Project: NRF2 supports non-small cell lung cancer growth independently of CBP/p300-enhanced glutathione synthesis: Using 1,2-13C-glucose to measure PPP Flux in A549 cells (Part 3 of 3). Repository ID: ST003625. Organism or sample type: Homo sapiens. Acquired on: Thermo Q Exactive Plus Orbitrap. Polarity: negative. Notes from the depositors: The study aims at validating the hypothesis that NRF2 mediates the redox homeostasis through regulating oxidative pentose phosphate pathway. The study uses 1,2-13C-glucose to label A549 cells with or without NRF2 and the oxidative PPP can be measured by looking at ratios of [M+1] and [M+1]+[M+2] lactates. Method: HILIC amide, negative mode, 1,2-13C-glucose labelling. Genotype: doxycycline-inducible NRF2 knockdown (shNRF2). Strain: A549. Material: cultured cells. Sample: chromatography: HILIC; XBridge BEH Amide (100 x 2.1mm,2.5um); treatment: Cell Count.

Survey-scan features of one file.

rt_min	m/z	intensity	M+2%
0.98	91.029	5.7e5	-
0.98	309.205	4.7e5	-
0.98	213.022	4.2e5	-
0.99	61.987	4.8e6	-
0.99	155.001	2.5e6	-
0.99	255.087	7.1e5	-
0.99	115.075	1.5e6	-
0.99	125.899	9.8e5	-
0.99	179.034	5.5e5	-
0.99	213.186	4.0e5	-
0.99	207.012	7.9e5	-
0.99	198.113	3.4e5	-
1.00	181.991	6.4e5	-
1.00	200.002	3.4e5	-
1.00	119.016	9.3e5	-
1.00	199.170	5.4e5	-
1.01	185.027	1.0e6	-
1.01	132.867	3.8e5	-
1.01	128.996	5.8e5	-
1.01	152.985	5.4e5	-
1.02	61.987	5.0e6	-
1.02	61.017	4.8e6	-
1.02	127.000	1.1e6	-
1.02	401.078	8.8e5	-
1.02	119.975	8.4e5	-
1.02	137.023	5.3e5	-
1.02	315.229	5.6e5	-
1.03	165.040	3.1e6	8
1.03	225.062	6.7e5	-
1.03	159.065	4.4e6	-
1.03	199.006	2.7e6	5
1.03	68.013	1.0e6	-
1.03	137.023	6.2e5	-
1.04	61.987	4.9e6	-
1.04	121.028	1.1e6	-
1.04	347.044	5.7e5	-
1.04	415.282	1.3e6	-
1.04	418.256	1.2e6	-
1.04	391.237	4.3e5	-
1.04	323.234	3.4e5	-
1.05	65.013	2.0e6	-
1.05	293.176	1.6e6	-
1.05	447.135	1.0e6	-
1.05	248.080	5.4e5	-
1.05	109.040	4.0e5	-
1.05	153.981	8.2e5	-
1.05	228.045	6.5e5	-
1.06	200.049	1.1e6	10
1.06	167.931	4.5e5	-
1.06	291.041	3.8e5	-
1.06	148.906	3.8e5	-
1.06	123.901	1.8e6	-
1.06	84.950	1.3e6	-
1.06	174.022	1.3e6	-
1.06	99.019	6.4e5	-
1.06	249.100	3.4e5	-
1.07	82.953	3.8e6	-
1.07	157.123	2.9e6	-
1.07	96.959	1.2e6	-
1.07	180.033	9.7e5	-
1.08	143.107	5.9e5	-
1.08	158.938	5.9e5	-
1.08	311.127	4.0e5	-
1.09	143.070	6.3e5	-
1.09	148.906	3.5e5	-
1.10	589.382	5.5e5	-
1.10	179.034	3.5e5	-
1.11	297.147	9.4e5	-
1.11	204.981	4.3e5	-
1.11	248.846	3.4e5	-
1.11	136.891	1.0e6	-
1.11	97.039	5.7e5	-
1.11	134.894	3.3e6	-
1.11	71.013	9.9e5	-
1.12	115.003	4.3e6	3
1.12	401.266	3.4e6	3
1.12	110.975	1.5e6	-
1.12	170.118	1.3e6	-
1.12	162.913	6.5e5	-
1.12	115.920	6.5e5	-
1.12	85.028	6.1e5	-
1.12	135.894	4.0e5	-
1.12	453.228	3.9e5	-
1.12	130.938	3.8e5	-
1.12	129.018	1.8e6	-
1.12	128.941	1.1e6	-
1.12	248.894	3.6e5	-
1.12	243.899	3.4e5	-
1.13	129.055	8.7e5	-
1.13	182.045	5.8e5	-
1.13	319.126	5.0e5	-
1.13	221.082	3.8e5	-
1.13	353.049	1.3e6	-
1.13	187.133	4.2e5	-
1.13	200.129	4.1e5	-
1.14	406.256	8.0e5	-
1.14	65.013	2.1e6	-
1.14	390.225	4.2e6	3
1.14	213.124	1.6e6	-
1.14	560.876	1.2e6	45
1.14	403.282	3.5e5	-
1.15	130.058	2.3e6	-
1.15	387.250	1.1e6	-
1.15	426.839	4.7e5	-
1.15	748.529	3.8e5	-
1.15	199.133	3.6e5	-
1.15	152.918	3.5e5	-
1.16	575.366	3.1e6	7
1.16	722.514	9.9e5	29
1.16	150.920	7.6e5	-
1.17	212.834	2.2e6	-
1.17	348.870	1.4e6	21
1.17	125.899	8.8e5	-
1.17	117.045	5.3e5	-
1.17	214.832	2.5e6	-
1.17	818.593	9.9e5	38
1.17	216.830	9.5e5	-
1.17	766.542	4.9e5	-
1.17	428.837	3.9e5	-
1.18	346.872	1.8e6	-
1.18	256.119	9.9e5	-
1.18	150.920	7.5e5	-
1.18	209.094	4.3e5	-
1.18	301.767	3.4e5	-
1.18	447.282	7.0e5	-
1.18	303.765	4.8e5	-
1.18	790.562	4.7e5	56
1.18	221.800	4.1e5	-
1.18	211.058	4.0e5	-
1.18	376.209	3.6e5	-
1.19	447.246	7.6e5	-
1.19	437.802	5.9e5	-
1.19	577.383	4.4e5	-
1.19	95.951	1.1e6	-
1.19	112.954	6.4e5	-
1.19	101.060	7.0e5	-
1.19	200.049	5.9e5	-
1.19	435.804	4.6e5	-
1.20	418.220	1.0e6	-
1.20	68.013	9.7e5	-
1.20	561.351	8.0e5	-
1.20	217.988	4.5e5	-
1.20	742.540	4.1e5	-
1.20	764.547	3.4e5	-
1.20	265.075	7.6e5	-
1.21	171.102	9.4e5	-
1.21	716.524	4.9e5	35
1.21	185.118	4.6e5	-
1.21	348.122	4.1e5	-
1.21	237.062	3.7e5	-
1.21	285.126	2.0e6	-
1.21	146.907	6.4e5	-
1.21	258.002	5.0e5	-
1.21	148.906	3.8e5	-
1.22	133.991	1.4e6	-
1.22	267.091	8.1e5	-
1.22	154.993	5.8e5	-
1.22	215.014	5.2e5	-
1.22	173.118	2.1e6	-
1.22	389.266	9.7e5	-
1.22	94.994	5.8e5	-
1.22	575.222	5.7e5	-
1.22	512.226	5.1e5	-
1.22	436.173	3.4e5	-
1.23	392.241	3.6e6	4
1.23	556.397	2.0e6	9
1.23	242.176	1.8e6	-
1.23	289.102	1.8e6	-
1.23	259.166	1.5e6	-
1.23	396.087	1.3e6	-
1.23	462.283	7.5e5	-
1.23	297.134	6.5e5	-
1.23	185.045	6.5e5	-
1.23	399.287	6.4e5	-
1.23	563.366	5.0e5	-
1.23	443.171	3.6e5	-
1.23	199.145	3.6e5	-
1.23	619.393	2.7e6	7
1.23	761.582	2.1e6	22
1.23	433.267	1.4e6	-
1.23	157.086	4.9e5	-
1.23	225.124	4.1e5	-
1.23	357.156	3.5e5	-
1.24	115.039	5.3e6	-
1.24	123.901	4.5e6	-
1.24	121.040	1.4e6	-
1.24	448.267	9.9e5	-
1.24	385.271	7.7e5	-
1.24	127.896	6.7e5	-
1.24	528.274	5.1e5	19
1.24	149.000	4.5e5	-
1.24	573.351	3.7e5	-
1.24	255.114	3.6e5	-
1.24	510.355	3.4e5	-
1.24	125.899	2.0e6	-
1.24	419.251	1.1e6	-
1.24	321.142	1.0e6	-
1.24	582.378	7.5e5	-
1.24	223.798	5.6e5	-
1.24	95.024	5.5e5	-
1.24	385.235	4.2e5	-
1.25	307.112	1.2e6	-
1.25	370.108	5.8e5	-
1.25	263.056	3.5e5	-
1.25	134.894	2.2e6	-
1.25	186.113	9.0e5	-
1.25	136.891	6.3e5	-
1.25	436.283	3.5e5	-
1.25	449.261	3.5e5	-
1.26	89.940	5.9e5	-
1.26	605.377	2.6e6	7
1.26	554.346	9.6e5	12
1.26	125.060	9.4e5	-
1.26	187.060	3.5e6	-
1.26	214.108	2.2e6	-
1.26	146.965	1.5e6	-
1.26	425.123	3.6e5	-
1.27	65.013	2.1e6	-
1.27	542.381	3.0e6	8
1.27	136.990	9.0e5	-
1.28	132.867	3.8e5	-
1.29	139.998	5.1e5	-
1.29	238.877	5.0e5	-
1.29	407.232	6.0e5	32
1.29	236.879	5.6e5	-
1.30	115.039	1.9e6	-
1.30	172.957	8.6e5	-
1.30	82.953	7.5e5	-
1.30	347.044	6.5e5	-
1.30	148.906	4.8e5	-
1.30	131.034	4.1e5	-
1.30	232.924	3.4e5	-
1.30	434.251	4.6e6	4
1.30	146.907	1.1e6	-
1.30	471.180	9.5e5	-
1.30	339.229	7.1e5	-
1.30	181.013	6.9e5	-
1.30	185.012	4.5e5	-
1.30	118.926	3.7e5	-
1.31	203.868	3.8e6	87
1.31	207.865	7.7e5	-
1.31	103.955	6.3e5	-
1.32	173.045	1.7e6	-
1.32	194.905	1.4e6	-
1.33	122.975	1.0e6	-
1.33	119.016	9.5e5	-
1.33	127.000	9.0e5	-
1.33	115.039	1.8e6	-
1.33	121.028	1.1e6	-
1.33	148.905	4.4e5	-
1.33	294.800	3.8e5	-
1.34	123.055	3.9e5	-
1.34	80.916	3.2e6	-
1.34	78.918	3.1e6	-
1.35	129.055	6.2e5	-
1.36	155.001	2.2e6	-
1.36	61.017	5.3e6	-
1.36	140.985	7.8e5	-
1.36	165.894	7.3e5	-
1.36	297.280	3.7e5	-
1.37	451.182	4.1e6	101
1.37	134.894	1.7e6	-
1.37	258.782	1.6e6	-
1.37	256.784	9.4e5	-
1.37	163.896	7.9e5	-
1.37	254.882	4.5e5	-
1.37	252.884	4.2e5	-
1.37	260.780	9.3e5	-
1.37	148.906	3.7e5	-
1.40	311.698	4.9e5	-
1.41	264.945	3.6e5	-
1.41	167.851	4.2e6	-
1.41	112.998	1.4e6	-
1.42	181.841	1.0e6	-
1.42	313.696	4.9e5	-
1.42	220.766	3.7e5	-
1.43	224.762	6.2e5	-
1.43	171.847	1.7e6	-
1.43	394.817	5.2e5	-
1.44	61.987	2.4e6	-
1.44	182.824	1.0e6	-
1.44	303.681	7.6e5	-
1.44	301.683	6.6e5	-
1.44	624.306	4.9e5	-
1.44	184.822	4.6e5	-
1.44	305.679	4.2e5	-
1.44	179.843	1.0e6	-
1.45	392.819	2.0e6	-
1.45	390.821	1.4e6	-
1.45	222.764	8.3e5	-
1.45	168.998	5.7e5	-
1.45	176.849	4.0e5	-
1.46	121.028	2.1e6	-
1.48	622.308	5.0e5	-
1.49	146.907	7.0e5	-
1.49	215.148	3.8e5	-
1.49	65.013	2.1e6	-
1.51	214.144	2.7e6	-
1.51	136.891	5.4e5	-
1.52	99.044	5.5e5	-
1.52	134.894	1.7e6	-
1.52	123.901	9.1e5	-
1.53	148.906	3.5e5	-
1.54	471.181	7.8e5	-
1.54	65.013	2.2e6	-
1.54	434.251	1.6e6	-
1.55	158.938	9.7e5	-
1.55	117.927	1.2e6	-
1.55	307.112	3.4e5	-
1.56	761.582	3.5e5	-
1.57	61.987	4.7e6	-
1.57	605.377	4.3e5	-
1.58	166.050	2.5e6	-
1.58	542.381	1.3e6	-
1.58	87.044	1.2e6	-
1.58	357.240	1.6e6	-
1.58	112.984	5.5e5	-
1.59	119.016	9.6e5	-
1.59	193.014	4.0e5	-
1.59	155.001	2.1e6	-
1.59	122.975	1.2e6	-
1.59	111.019	8.8e5	-
1.59	543.385	4.5e5	-
1.59	127.039	3.7e5	-
1.60	65.013	2.7e6	-
1.60	172.957	7.3e5	-
1.60	133.041	3.9e5	-
1.60	420.235	4.6e5	-
1.60	89.051	3.7e5	-
1.61	131.034	7.5e5	-
1.61	148.906	4.6e5	-
1.61	90.018	4.4e6	-
1.62	89.014	1.2e6	-
1.63	123.901	2.4e6	-
1.64	157.050	4.5e5	-
1.64	125.899	8.6e5	-
1.65	134.046	1.0e6	-
1.65	236.879	4.7e5	-
1.65	148.905	4.1e5	-
1.66	238.877	4.0e5	-
1.66	181.013	1.2e6	-
1.69	202.108	7.5e5	-
1.69	148.906	4.8e5	-
1.69	204.115	4.5e5	-
1.70	137.986	4.9e5	-
1.70	428.837	3.7e5	-
1.70	146.965	2.0e6	-
1.70	134.046	8.7e5	-
1.70	174.996	6.4e5	-
1.70	426.839	4.1e5	-
1.70	101.023	3.9e5	-
1.72	125.899	7.0e5	-
1.73	65.013	2.1e6	-
1.73	221.045	5.9e5	-
1.73	131.070	3.6e5	-
1.74	125.899	7.7e5	-
1.75	146.907	1.1e6	-
1.75	168.066	8.0e5	-
1.75	179.958	5.8e5	-
1.75	171.065	4.4e5	-
1.76	89.990	5.7e5	-
1.76	148.905	4.4e5	-
1.76	214.832	6.3e5	-
1.77	172.021	6.7e5	-
1.78	148.906	4.3e5	-
1.79	125.899	6.3e5	-
1.79	192.066	1.6e6	-
1.79	79.956	3.5e5	-
1.80	148.906	4.8e5	-
1.80	176.038	1.1e6	-
1.81	203.026	2.3e6	-
1.81	134.894	2.1e6	-
1.81	200.016	8.1e5	-
1.81	203.055	5.3e5	-
1.81	117.927	1.7e6	-
1.81	134.046	8.6e5	-
1.81	136.891	7.2e5	-
1.81	201.076	4.3e5	-
1.82	134.894	2.2e6	-
1.82	118.926	4.6e5	-
1.82	429.073	4.5e5	-
1.83	401.078	1.5e6	-
1.83	236.953	7.8e5	-
1.83	189.943	4.1e5	-
1.83	202.023	6.2e5	-
1.83	207.988	4.8e5	-
1.84	122.975	1.3e6	-
1.84	134.046	8.4e5	-
1.84	98.023	8.5e5	-
1.85	216.853	5.7e5	-
1.85	195.905	7.7e5	-
1.86	148.906	4.2e5	-
1.86	238.913	7.8e5	-
1.86	92.022	5.8e5	-
1.87	65.013	2.5e6	-
1.87	161.935	7.9e5	-
1.87	99.007	5.4e5	-
1.87	146.907	1.1e6	-
1.88	560.876	5.1e5	-
1.90	134.046	8.4e5	-
